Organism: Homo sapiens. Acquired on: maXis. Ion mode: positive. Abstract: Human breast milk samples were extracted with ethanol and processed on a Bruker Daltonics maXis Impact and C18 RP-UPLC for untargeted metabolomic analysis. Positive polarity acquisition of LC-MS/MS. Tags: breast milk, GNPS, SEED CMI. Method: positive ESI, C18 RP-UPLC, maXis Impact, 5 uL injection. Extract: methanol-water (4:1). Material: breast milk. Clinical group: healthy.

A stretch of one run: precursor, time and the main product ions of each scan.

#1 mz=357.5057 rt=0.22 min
85.0272: 19%, 144.0225: 15%, 145.0132: 25%, 145.0380: 18%, 161.0332: 16%, 163.0279: 17%, 169.0348: 21%, 171.0309: 23%, 175.0260: 21%, 180.0189: 24%, 183.0470: 16%, 184.0524: 28%, 187.0298: 39%, 188.0415: 30%, 189.0434: 28%, 199.0268: 26%, 203.0416: 18%, 205.0360: 44%, 229.0381: 17%, 245.0479: 81%, 246.0539: 100%, 247.0499: 98%, 263.0625: 43%, 264.0689: 17%, 265.0606: 71%, 289.0598: 27%, 307.0728: 27%, 327.0424: 16%

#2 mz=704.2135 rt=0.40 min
145.0484: 4%, 163.0597: 15%, 272.0649: 3%, 281.0688: 2%, 325.1118: 6%, 353.0896: 4%, 362.0965: 30%, 365.1050: 100%, 366.1097: 7%

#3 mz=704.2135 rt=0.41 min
145.0497: 5%, 163.0599: 15%, 272.0646: 3%, 281.0704: 2%, 325.1124: 4%, 353.0905: 4%, 362.0962: 31%, 363.0996: 3%, 365.1049: 100%, 366.1076: 6%

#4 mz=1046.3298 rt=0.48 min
163.0581: 5%, 325.1148: 7%, 343.1220: 3%, 362.0965: 100%, 363.0967: 7%, 364.0938: 5%, 365.1052: 17%, 533.1545: 40%, 533.6587: 16%, 534.1550: 6%

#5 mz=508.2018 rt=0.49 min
103.0558: 7%, 120.0805: 100%, 121.0854: 11%, 131.0499: 3%, 149.0598: 7%, 166.0854: 64%, 167.0891: 9%, 365.1070: 13%

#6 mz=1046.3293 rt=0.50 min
163.0593: 5%, 325.1153: 6%, 343.1238: 3%, 360.1508: 2%, 362.0961: 100%, 363.1002: 13%, 364.0918: 3%, 365.1059: 14%, 366.1082: 2%, 533.1541: 40%, 533.6544: 18%, 534.1542: 6%, 534.6595: 2%

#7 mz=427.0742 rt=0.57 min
98.9738: 6%, 138.0537: 5%, 140.9835: 5%, 144.0699: 7%, 145.0124: 5%, 161.0124: 11%, 170.9687: 6%, 170.9968: 17%, 177.0124: 9%, 182.0347: 7%, 185.0103: 6%, 185.0281: 6%, 189.0062: 5%, 194.9934: 5%, 195.0156: 7%, 197.1806: 5%, 201.0065: 10%, 203.0272: 5%, 219.0284: 6%, 231.0203: 8%, 237.0321: 7%, 243.0207: 5%, 261.0282: 63%, 279.0370: 100%, 280.0450: 10%, 297.0529: 7%, 321.0516: 13%, 365.0946: 6%

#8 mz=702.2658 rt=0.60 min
85.0283: 3%, 127.0395: 5%, 145.0489: 14%, 163.0600: 38%, 164.0644: 4%, 191.0368: 4%, 200.0448: 4%, 272.0641: 13%, 281.0723: 4%, 321.0549: 4%, 325.1126: 15%, 326.1146: 3%, 343.1278: 6%, 344.0880: 3%, 353.0912: 16%, 362.0962: 100%, 363.0941: 6%, 364.0889: 2%, 365.1062: 16%

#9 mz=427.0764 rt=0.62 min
124.9888: 6%, 134.9977: 14%, 143.0010: 9%, 153.0051: 6%, 158.9993: 12%, 170.9975: 16%, 173.0051: 9%, 179.0161: 7%, 185.0216: 15%, 189.0121: 12%, 197.0032: 8%, 201.0033: 23%, 203.0207: 11%, 213.0291: 6%, 219.0212: 6%, 236.9898: 7%, 240.0387: 9%, 261.0285: 59%, 262.0307: 7%, 279.0384: 100%, 281.0457: 6%, 289.1377: 7%, 297.0514: 7%, 353.0949: 9%, 362.1031: 7%, 365.1049: 7%, 367.1157: 8%, 425.3629: 7%

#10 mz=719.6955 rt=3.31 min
102.0561: 22%, 112.0855: 15%, 157.1053: 31%, 175.1195: 21%, 183.1500: 100%, 199.0676: 24%, 211.1444: 41%, 217.0805: 16%, 226.1549: 17%, 254.1577: 16%, 271.1827: 17%, 272.1339: 24%, 382.2517: 15%, 431.2907: 19%, 575.9222: 28%, 576.2560: 33%, 576.5958: 20%, 588.0173: 32%, 588.3489: 25%, 591.2619: 22%, 649.3650: 17%, 649.7021: 16%, 683.3947: 16%, 692.3931: 19%, 693.0609: 17%, 693.7980: 18%, 694.2994: 19%, 715.7307: 16%

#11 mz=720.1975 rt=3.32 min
86.0977: 28%, 102.0537: 35%, 112.0875: 31%, 157.1105: 42%, 175.1194: 61%, 183.1477: 92%, 211.1437: 100%, 217.0810: 23%, 227.1041: 34%, 234.1756: 23%, 272.1378: 38%, 339.2425: 22%, 382.2598: 43%, 477.2226: 30%, 575.9225: 45%, 576.2623: 46%, 588.3416: 32%, 591.2629: 53%, 625.8691: 28%, 636.9544: 24%, 683.7117: 23%, 693.7905: 29%, 694.2933: 37%, 715.7293: 31%

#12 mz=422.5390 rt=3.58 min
102.9685: 76%, 112.9929: 61%, 130.9996: 93%, 132.0032: 72%, 134.9962: 79%, 145.0233: 56%, 146.9772: 52%, 149.0100: 53%, 153.9727: 53%, 167.0169: 66%, 177.0133: 91%, 181.9917: 57%, 185.0345: 84%, 209.0114: 57%, 240.9460: 77%, 258.9619: 60%, 260.9600: 67%, 276.9885: 69%, 281.9001: 60%, 284.8950: 100%, 303.1822: 66%, 307.0001: 62%, 309.9498: 59%, 319.1125: 61%, 331.1722: 54%, 362.1104: 58%, 382.3598: 65%, 395.9704: 79%

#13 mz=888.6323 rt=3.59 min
87.1006: 5%, 120.0794: 20%, 129.1022: 5%, 159.0977: 5%, 173.0927: 5%, 183.1492: 23%, 184.1589: 5%, 191.1144: 9%, 211.1434: 17%, 219.1096: 13%, 286.1764: 100%, 287.1826: 6%, 348.1616: 8%, 371.2298: 4%, 380.7190: 5%, 385.2504: 7%, 387.1904: 5%, 489.9708: 4%, 603.0453: 5%, 622.0323: 7%, 699.8553: 5%, 752.1517: 5%, 773.8591: 5%, 823.4665: 5%, 825.3784: 5%, 839.7305: 5%, 850.8419: 6%, 877.1918: 5%

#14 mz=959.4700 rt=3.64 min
86.0953: 3%, 183.1484: 19%, 189.1257: 4%, 211.1441: 13%, 240.0931: 3%, 284.1587: 3%, 286.1359: 3%, 286.1764: 100%, 286.8969: 3%, 287.1750: 9%, 288.1795: 5%, 298.1486: 3%, 301.1634: 3%, 385.2482: 5%, 401.2775: 3%, 566.3118: 3%, 729.3419: 3%, 729.4163: 4%, 762.8544: 4%, 796.6249: 3%, 858.3982: 11%, 858.8895: 3%, 883.7165: 3%, 898.4742: 3%, 901.9349: 3%, 911.9399: 3%, 943.7735: 3%

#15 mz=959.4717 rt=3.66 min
87.1035: 5%, 147.0818: 4%, 183.1472: 9%, 191.1262: 5%, 198.1352: 4%, 211.1481: 16%, 216.0766: 4%, 252.1294: 7%, 286.1737: 100%, 287.1746: 11%, 289.1427: 4%, 315.1334: 4%, 356.8620: 4%, 365.0980: 4%, 380.0190: 4%, 416.1350: 4%, 463.2457: 6%, 502.3029: 4%, 610.8603: 4%, 622.0231: 7%, 667.2906: 4%, 790.7006: 4%, 830.8875: 4%, 841.4546: 4%, 858.1390: 4%, 858.9026: 8%, 859.1149: 4%, 944.1219: 4%

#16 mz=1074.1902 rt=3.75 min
183.1445: 5%, 184.1534: 5%, 189.1380: 9%, 211.1438: 17%, 212.1471: 5%, 215.0725: 5%, 252.1292: 6%, 286.1739: 100%, 287.1807: 9%, 288.1743: 5%, 385.2617: 5%, 440.2522: 4%, 470.4448: 5%, 617.0251: 5%, 868.7308: 5%, 880.4700: 5%, 896.4154: 6%, 896.7413: 4%, 898.4748: 4%, 902.4268: 7%, 926.9768: 4%, 940.1257: 5%, 941.1620: 7%, 942.8798: 7%, 946.1204: 4%, 979.1283: 6%, 981.1192: 4%, 991.5317: 5%

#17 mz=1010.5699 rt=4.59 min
136.0746: 56%, 143.1154: 56%, 169.1329: 88%, 171.1115: 35%, 183.1485: 28%, 197.1258: 43%, 205.1185: 94%, 211.1430: 30%, 252.1071: 31%, 280.1641: 91%, 282.1793: 44%, 298.1708: 56%, 325.1856: 100%, 365.2063: 37%, 396.2258: 61%, 408.2195: 31%, 426.2354: 64%, 448.2269: 50%, 456.2762: 32%, 509.3085: 72%, 510.3134: 36%, 572.3299: 62%, 572.8274: 59%, 577.3058: 29%, 622.3913: 87%, 666.3530: 32%, 729.3992: 47%, 862.4750: 62%

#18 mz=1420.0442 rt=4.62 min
183.1471: 100%, 185.1614: 58%, 211.1447: 61%, 212.1488: 25%, 213.1604: 70%, 214.1589: 19%, 226.1217: 25%, 310.2112: 100%, 311.2173: 39%, 324.2277: 19%, 354.1740: 37%, 395.3009: 51%, 415.2578: 20%, 423.2944: 60%, 453.2527: 31%, 552.3152: 26%, 862.4717: 20%, 875.5493: 20%, 1143.6390: 21%, 1361.7661: 21%, 1362.0278: 27%, 1414.8237: 21%, 1415.0668: 60%, 1415.3082: 54%, 1415.5570: 47%, 1415.8121: 34%, 1416.0631: 21%, 1420.0490: 94%

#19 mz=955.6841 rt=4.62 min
86.0967: 22%, 110.0684: 24%, 169.1306: 14%, 183.1489: 100%, 185.1648: 50%, 198.1243: 14%, 205.1178: 23%, 211.1442: 59%, 213.1588: 69%, 226.1207: 24%, 228.1327: 21%, 261.1155: 14%, 280.1626: 15%, 310.2147: 41%, 311.2201: 14%, 326.1773: 18%, 336.1690: 13%, 339.1603: 18%, 354.1780: 52%, 356.1865: 18%, 356.2122: 13%, 453.2488: 35%, 552.3171: 33%, 553.3250: 17%, 882.9807: 13%, 883.1475: 16%, 884.4570: 13%, 885.4578: 14%

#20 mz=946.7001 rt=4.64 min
110.0714: 22%, 169.1330: 31%, 183.1495: 100%, 185.1637: 82%, 197.1306: 24%, 205.1171: 35%, 211.1440: 70%, 213.1585: 75%, 226.1171: 61%, 228.1310: 23%, 230.1147: 21%, 252.1066: 27%, 280.1640: 37%, 298.1767: 25%, 310.2136: 43%, 325.1887: 24%, 354.1776: 76%, 396.2237: 28%, 423.2930: 21%, 426.2340: 26%, 448.2297: 32%, 453.2462: 70%, 552.3104: 42%, 564.3109: 25%, 663.3805: 36%, 729.4041: 33%, 762.4459: 21%, 862.4788: 28%

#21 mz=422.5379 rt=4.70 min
112.9932: 37%, 125.9904: 31%, 131.0017: 89%, 145.9936: 26%, 147.0873: 29%, 149.0149: 100%, 150.9683: 39%, 174.9539: 56%, 207.9710: 36%, 209.0311: 36%, 238.0790: 40%, 238.9348: 37%, 262.0719: 39%, 262.9781: 38%, 271.1125: 29%, 283.0189: 33%, 283.9072: 33%, 300.9813: 30%, 307.1660: 30%, 313.0069: 29%, 315.0138: 32%, 317.9973: 43%, 329.1936: 29%, 329.9660: 28%, 335.1978: 27%, 338.2681: 35%, 359.9866: 32%, 360.9344: 32%

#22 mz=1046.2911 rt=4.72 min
115.0866: 20%, 169.0986: 31%, 183.1470: 43%, 198.1250: 20%, 211.1441: 50%, 217.1335: 41%, 226.1196: 100%, 233.1298: 23%, 245.1292: 49%, 268.1651: 44%, 282.1799: 30%, 318.1449: 23%, 324.2223: 23%, 340.1607: 41%, 344.1960: 26%, 367.2332: 28%, 410.2389: 58%, 437.2177: 33%, 453.2464: 26%, 465.2150: 27%, 473.2441: 53%, 480.3201: 29%, 566.3297: 38%, 578.2911: 19%, 677.4022: 20%, 776.4579: 20%, 925.4911: 25%, 1038.0432: 31%

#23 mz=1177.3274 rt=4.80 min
169.0971: 23%, 183.1490: 61%, 198.1237: 30%, 211.1436: 100%, 217.1320: 20%, 226.1199: 86%, 233.1326: 20%, 240.1687: 22%, 245.1308: 34%, 268.1638: 61%, 318.1423: 27%, 367.2332: 30%, 410.2394: 37%, 437.2165: 19%, 453.2418: 35%, 454.2475: 20%, 465.2117: 27%, 473.2445: 35%, 566.3324: 40%, 578.2946: 24%, 776.4715: 22%, 889.5439: 19%, 973.4965: 24%, 974.0089: 24%, 974.4939: 26%, 1071.5674: 38%, 1072.0610: 54%, 1072.5631: 28%

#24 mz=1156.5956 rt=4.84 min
115.0874: 17%, 169.0984: 23%, 183.1483: 60%, 211.1473: 42%, 226.1184: 100%, 227.1207: 18%, 244.1644: 62%, 245.1288: 34%, 261.1238: 19%, 268.1661: 42%, 318.1454: 21%, 324.2270: 22%, 340.1591: 37%, 340.1898: 21%, 344.2007: 19%, 367.2284: 19%, 410.2374: 42%, 437.2188: 19%, 453.2460: 26%, 471.7523: 17%, 473.2381: 40%, 566.3290: 32%, 578.3127: 17%, 619.8267: 18%, 636.3030: 17%, 777.4631: 18%, 889.5511: 21%, 942.4921: 20%

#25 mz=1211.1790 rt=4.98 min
115.0879: 22%, 169.1302: 13%, 183.1503: 35%, 198.1287: 19%, 211.1451: 29%, 226.1166: 100%, 227.1201: 21%, 268.1655: 30%, 282.1841: 20%, 318.1382: 15%, 323.1744: 32%, 324.2225: 14%, 325.1862: 18%, 327.1660: 13%, 340.1596: 15%, 354.1792: 17%, 367.2358: 15%, 410.2372: 24%, 422.2380: 16%, 436.2533: 44%, 453.2443: 15%, 480.3184: 17%, 511.2904: 18%, 566.3295: 21%, 598.3046: 22%, 624.3712: 21%, 975.5490: 14%, 1059.6250: 19%

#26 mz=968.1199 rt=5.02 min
86.0996: 19%, 101.0729: 24%, 120.0812: 20%, 169.1327: 20%, 183.1496: 52%, 184.1528: 16%, 197.1275: 17%, 198.1230: 23%, 204.0874: 13%, 205.1180: 15%, 211.1430: 48%, 217.1335: 19%, 226.1186: 100%, 226.1492: 18%, 257.1243: 17%, 323.1718: 35%, 327.1671: 24%, 339.2022: 16%, 354.1778: 18%, 366.1398: 14%, 436.2522: 23%, 453.2445: 22%, 507.2172: 16%, 511.2887: 18%, 598.3013: 17%, 624.3737: 25%, 663.4100: 14%, 721.4153: 15%

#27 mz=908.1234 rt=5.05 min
101.0726: 11%, 110.0702: 18%, 115.0870: 14%, 120.0815: 13%, 129.1010: 14%, 136.0743: 13%, 169.0966: 12%, 169.1319: 20%, 183.1468: 48%, 198.1230: 27%, 211.1436: 49%, 217.1342: 15%, 226.1177: 100%, 226.1539: 13%, 227.1198: 11%, 233.1255: 16%, 245.1283: 11%, 268.1644: 12%, 309.1569: 11%, 323.1715: 28%, 324.2261: 12%, 339.2011: 13%, 340.1615: 14%, 354.1779: 16%, 367.2322: 11%, 410.2387: 11%, 436.2548: 20%, 624.3685: 13%

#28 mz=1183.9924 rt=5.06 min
129.1017: 9%, 169.1312: 10%, 183.1488: 23%, 198.1247: 16%, 211.1412: 23%, 212.1438: 11%, 226.1174: 100%, 227.1178: 9%, 243.1435: 10%, 323.1698: 16%, 324.2291: 9%, 327.1646: 13%, 341.1805: 36%, 342.1821: 12%, 436.2526: 26%, 452.2848: 9%, 470.2423: 14%, 487.2624: 11%, 511.2831: 12%, 533.3027: 10%, 598.2952: 15%, 640.3784: 9%, 697.3662: 12%, 946.5341: 9%, 1059.6183: 9%, 1171.6099: 16%, 1172.0952: 13%, 1172.6244: 12%

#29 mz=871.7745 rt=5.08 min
110.0716: 10%, 115.0852: 17%, 120.0804: 17%, 129.1011: 9%, 136.0750: 16%, 169.1331: 17%, 183.1489: 29%, 185.0913: 9%, 197.1295: 16%, 198.1233: 28%, 211.1420: 46%, 217.1318: 14%, 226.1179: 100%, 227.1182: 13%, 228.1305: 9%, 245.1280: 22%, 261.1213: 11%, 268.1644: 10%, 323.1722: 19%, 340.1628: 14%, 354.1742: 17%, 410.2413: 10%, 436.2552: 14%, 453.2453: 12%, 507.2203: 12%, 533.3055: 10%, 598.3000: 11%, 697.3683: 15%

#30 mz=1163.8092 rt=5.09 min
169.1332: 16%, 183.1489: 56%, 197.1277: 19%, 198.1221: 26%, 211.1441: 43%, 226.1178: 100%, 257.1233: 23%, 309.1575: 16%, 323.1703: 39%, 327.1677: 15%, 339.1989: 21%, 354.1751: 24%, 436.2516: 40%, 440.2527: 23%, 453.2458: 21%, 470.2438: 20%, 493.2753: 16%, 507.2216: 17%, 511.2850: 26%, 598.3008: 25%, 624.3714: 30%, 640.3727: 23%, 697.3630: 20%, 862.4742: 19%, 1059.6196: 17%, 1060.6274: 16%, 1143.6515: 24%, 1144.6580: 15%

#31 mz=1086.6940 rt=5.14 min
169.1325: 20%, 183.1480: 57%, 198.1226: 23%, 211.1441: 29%, 226.1175: 100%, 268.1301: 32%, 286.1382: 33%, 323.1702: 39%, 327.1659: 20%, 354.1762: 26%, 371.2291: 21%, 381.2138: 28%, 399.2205: 33%, 422.2348: 15%, 426.2300: 15%, 436.2537: 32%, 448.2332: 15%, 453.2462: 22%, 470.2445: 20%, 507.2219: 15%, 511.2870: 20%, 572.3273: 18%, 598.3000: 18%, 624.3689: 28%, 697.3727: 16%, 862.4797: 18%, 1059.6229: 20%, 1060.6033: 15%

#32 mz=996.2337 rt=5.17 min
183.1483: 57%, 197.1266: 16%, 198.1220: 18%, 205.1173: 14%, 211.1435: 47%, 212.1417: 12%, 226.1185: 100%, 226.1478: 14%, 268.1284: 47%, 286.1384: 32%, 309.1518: 12%, 323.1686: 36%, 327.1638: 18%, 339.2036: 12%, 354.1768: 27%, 371.2284: 12%, 381.2135: 27%, 399.2222: 30%, 408.2562: 15%, 436.2550: 25%, 453.2440: 21%, 470.2426: 17%, 507.2220: 18%, 511.2858: 19%, 598.3058: 23%, 624.3705: 34%, 697.3681: 17%, 862.4764: 15%

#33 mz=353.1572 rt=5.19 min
120.0103: 5%, 167.0200: 8%, 174.9931: 7%, 204.9961: 5%, 205.0423: 7%, 213.0411: 6%, 237.1001: 12%, 248.9292: 7%, 258.1646: 6%, 259.0817: 7%, 267.1578: 6%, 272.0518: 5%, 274.0927: 7%, 280.9235: 6%, 285.9393: 6%, 287.9524: 7%, 289.9376: 6%, 295.9272: 7%, 312.9427: 6%, 333.0357: 6%, 353.1542: 100%

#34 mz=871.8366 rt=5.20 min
84.0449: 13%, 110.0700: 13%, 120.0786: 10%, 136.0777: 10%, 183.1488: 30%, 197.1290: 10%, 198.1252: 21%, 199.1814: 10%, 211.1463: 21%, 217.1340: 16%, 226.1179: 100%, 226.1512: 13%, 245.1277: 14%, 323.1707: 17%, 324.2277: 19%, 339.1999: 11%, 340.1562: 11%, 340.1849: 10%, 353.1884: 10%, 354.1724: 16%, 397.2235: 10%, 410.2350: 11%, 438.3057: 13%, 465.2093: 19%, 507.2238: 20%, 578.3163: 11%, 650.3808: 10%, 817.1451: 10%

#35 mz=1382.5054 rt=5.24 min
169.0995: 21%, 183.1474: 40%, 211.1429: 32%, 226.1172: 46%, 244.1618: 25%, 268.1646: 28%, 367.2325: 34%, 410.2389: 54%, 437.2158: 28%, 453.2441: 44%, 465.2119: 36%, 473.2396: 24%, 480.3200: 29%, 566.3315: 48%, 578.2938: 30%, 579.3032: 21%, 584.3022: 28%, 682.3735: 21%, 682.8647: 33%, 736.3667: 21%, 776.4769: 37%, 1167.6085: 44%, 1168.6104: 33%, 1284.6954: 40%, 1285.7018: 30%, 1363.7356: 100%, 1364.7384: 67%, 1365.7272: 29%

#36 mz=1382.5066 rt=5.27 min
169.0942: 27%, 183.1492: 33%, 211.1426: 46%, 226.1191: 73%, 244.1656: 42%, 268.1651: 48%, 282.1798: 36%, 318.1463: 38%, 340.1876: 34%, 367.2325: 56%, 410.2379: 74%, 453.2443: 45%, 460.2177: 34%, 465.2108: 39%, 473.2441: 31%, 549.3386: 33%, 550.2999: 31%, 566.3300: 46%, 578.2994: 54%, 584.3033: 41%, 736.3640: 48%, 788.4312: 28%, 961.4875: 36%, 1167.6056: 45%, 1284.6985: 49%, 1363.7378: 100%, 1364.7361: 67%, 1365.7512: 27%

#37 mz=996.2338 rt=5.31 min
101.0730: 12%, 169.1353: 17%, 183.1503: 30%, 198.1248: 20%, 205.1177: 20%, 211.1440: 36%, 212.1430: 25%, 217.1335: 15%, 226.1184: 100%, 227.1186: 20%, 245.1292: 14%, 268.1303: 27%, 269.1329: 17%, 286.1430: 13%, 309.1621: 12%, 323.1693: 21%, 354.1747: 33%, 381.2144: 20%, 421.2802: 12%, 436.2540: 24%, 440.2427: 14%, 453.2526: 15%, 470.2464: 16%, 565.3123: 13%, 624.3688: 20%, 677.3855: 13%, 697.3765: 15%, 947.5292: 13%

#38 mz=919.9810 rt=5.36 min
110.0714: 21%, 129.1011: 17%, 159.0895: 16%, 183.1494: 54%, 197.1272: 21%, 198.1249: 29%, 205.1140: 14%, 211.1436: 46%, 217.1315: 27%, 226.1179: 100%, 226.1521: 28%, 243.1477: 20%, 245.1282: 20%, 309.1567: 14%, 323.1729: 24%, 354.1765: 24%, 365.2100: 15%, 381.2107: 21%, 396.2237: 14%, 408.2688: 14%, 436.2521: 21%, 453.2422: 16%, 507.2219: 15%, 624.3715: 37%, 640.3671: 27%, 698.3821: 14%, 862.4799: 20%, 881.5383: 19%

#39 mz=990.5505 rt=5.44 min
101.0719: 21%, 110.0704: 20%, 115.0879: 32%, 181.0937: 16%, 183.1471: 44%, 197.1292: 27%, 198.1218: 30%, 211.1451: 41%, 226.1176: 100%, 227.1192: 18%, 228.1335: 18%, 323.1759: 18%, 327.1660: 18%, 354.1765: 30%, 414.2288: 17%, 422.2493: 16%, 436.2488: 21%, 453.2420: 26%, 511.2896: 21%, 572.3364: 19%, 598.2950: 20%, 624.3702: 42%, 625.3705: 16%, 640.3662: 38%, 641.3840: 19%, 697.3737: 24%, 729.3928: 21%, 862.4824: 21%

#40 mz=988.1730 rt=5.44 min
169.1368: 11%, 183.1480: 32%, 198.1228: 29%, 205.1166: 15%, 211.1422: 18%, 226.1166: 100%, 227.1167: 12%, 228.1290: 11%, 242.1525: 12%, 257.1219: 23%, 286.1411: 11%, 298.1729: 11%, 308.1949: 13%, 323.1692: 22%, 325.1881: 12%, 339.2032: 21%, 354.1764: 19%, 415.2471: 13%, 511.2995: 14%, 512.2971: 12%, 584.3331: 15%, 624.3718: 14%, 640.3724: 28%, 640.8846: 20%, 641.3726: 13%, 681.3562: 13%, 729.4075: 14%, 862.4770: 15%

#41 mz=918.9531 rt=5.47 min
110.0730: 19%, 183.1480: 37%, 185.0936: 18%, 198.1235: 29%, 211.1434: 59%, 212.1398: 17%, 217.1337: 17%, 226.1201: 100%, 226.1578: 17%, 229.1201: 16%, 252.1163: 22%, 323.1703: 32%, 324.1719: 21%, 325.1873: 20%, 327.1689: 16%, 339.1936: 19%, 354.1829: 20%, 397.2145: 17%, 436.2536: 22%, 507.2273: 36%, 509.3066: 18%, 511.2871: 16%, 583.8420: 16%, 598.3071: 22%, 624.3751: 29%, 640.3609: 25%, 697.3779: 17%, 777.4446: 25%

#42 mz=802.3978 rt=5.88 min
109.1019: 3%, 111.1172: 3%, 122.0616: 3%, 133.1069: 3%, 136.0724: 3%, 152.0660: 4%, 184.0709: 3%, 188.0926: 5%, 220.0382: 32%, 250.0424: 4%, 283.9694: 4%, 337.2729: 100%, 338.2799: 28%, 395.1561: 3%, 414.9966: 3%, 428.2332: 4%, 430.1086: 4%, 437.1937: 4%, 466.1258: 3%, 519.3127: 4%, 556.2961: 10%, 572.8113: 3%, 582.5263: 3%, 599.7435: 3%, 747.0800: 4%, 760.9232: 3%, 761.0386: 3%, 766.3724: 3%

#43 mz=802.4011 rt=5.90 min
152.0672: 6%, 189.1584: 5%, 212.1647: 6%, 220.0375: 11%, 221.0507: 5%, 226.1154: 5%, 303.0954: 4%, 317.1013: 4%, 337.2751: 100%, 337.9818: 4%, 338.2769: 22%, 339.2801: 9%, 345.9895: 5%, 369.9971: 4%, 371.0508: 6%, 416.2749: 4%, 485.0343: 5%, 493.9165: 4%, 494.8425: 5%, 556.2975: 11%, 557.3235: 6%, 568.3140: 6%, 598.9694: 5%, 622.3439: 4%, 643.0361: 5%, 670.4033: 4%, 728.9251: 4%, 766.3708: 5%

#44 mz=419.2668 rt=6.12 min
211.1002: 14%, 229.1102: 22%, 230.1116: 2%, 247.1206: 74%, 248.1234: 6%, 265.1317: 100%, 266.1339: 9%, 267.1345: 2%, 283.1435: 13%, 419.2699: 3%

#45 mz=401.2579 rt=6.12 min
211.0994: 13%, 229.1113: 21%, 247.1220: 56%, 248.1226: 3%, 249.1561: 7%, 265.1308: 100%, 266.1337: 9%, 283.1420: 14%

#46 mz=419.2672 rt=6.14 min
211.1016: 9%, 229.1124: 21%, 230.1107: 3%, 247.1208: 62%, 248.1228: 4%, 265.1313: 100%, 266.1340: 9%, 267.1446: 2%, 283.1407: 10%, 419.2694: 3%

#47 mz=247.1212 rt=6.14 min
98.9787: 13%, 149.0093: 8%, 169.0485: 9%, 196.0896: 9%, 211.1000: 27%, 211.1384: 10%, 212.1057: 12%, 219.0954: 9%, 229.1119: 55%, 233.1527: 9%, 247.1226: 100%

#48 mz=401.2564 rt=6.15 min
84.9631: 2%, 148.8964: 3%, 149.0141: 3%, 193.0913: 3%, 211.0973: 6%, 212.0649: 3%, 212.1011: 4%, 213.1251: 3%, 217.1219: 3%, 226.9792: 2%, 229.1087: 29%, 231.0944: 4%, 247.0877: 7%, 247.1214: 86%, 248.1259: 7%, 249.1541: 12%, 251.9481: 3%, 264.8695: 3%, 265.1318: 100%, 265.2583: 3%, 265.3202: 3%, 266.1347: 11%, 283.1464: 10%, 313.0648: 3%, 339.0571: 3%, 339.9442: 2%, 349.2565: 3%, 358.9386: 2%

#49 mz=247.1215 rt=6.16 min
110.9728: 16%, 119.0822: 16%, 122.0883: 22%, 124.0883: 29%, 131.0051: 23%, 143.0121: 18%, 149.0119: 11%, 173.0475: 11%, 179.0681: 13%, 191.1035: 15%, 195.1169: 12%, 211.1112: 21%, 229.1085: 29%, 235.0840: 11%, 247.1233: 100%

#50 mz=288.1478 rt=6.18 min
71.9534: 5%, 118.9384: 5%, 131.0040: 8%, 142.0744: 6%, 146.9982: 5%, 161.1311: 4%, 167.1453: 6%, 171.0958: 4%, 186.1062: 7%, 188.0945: 5%, 190.9277: 5%, 192.1066: 6%, 197.0610: 5%, 206.9573: 5%, 211.0992: 35%, 212.1123: 5%, 213.1048: 5%, 218.9164: 6%, 229.1127: 26%, 233.0686: 6%, 241.0549: 5%, 247.1202: 70%, 248.1238: 8%, 248.9814: 4%, 251.1070: 5%, 265.1306: 100%, 266.1333: 10%, 283.1451: 9%

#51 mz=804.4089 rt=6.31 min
152.0701: 9%, 157.0637: 8%, 192.0095: 7%, 220.0396: 8%, 298.1717: 8%, 309.1499: 11%, 315.0207: 7%, 333.1345: 7%, 339.2893: 100%, 340.2995: 27%, 341.2875: 7%, 353.0822: 8%, 406.7385: 7%, 462.2949: 8%, 494.7116: 7%, 499.5523: 8%, 508.1291: 7%, 540.3077: 15%, 541.3061: 9%, 558.3204: 100%, 559.3213: 19%, 570.3175: 8%, 582.1230: 7%, 588.3234: 8%, 606.3519: 9%, 698.9950: 7%, 744.3472: 7%, 804.3993: 8%
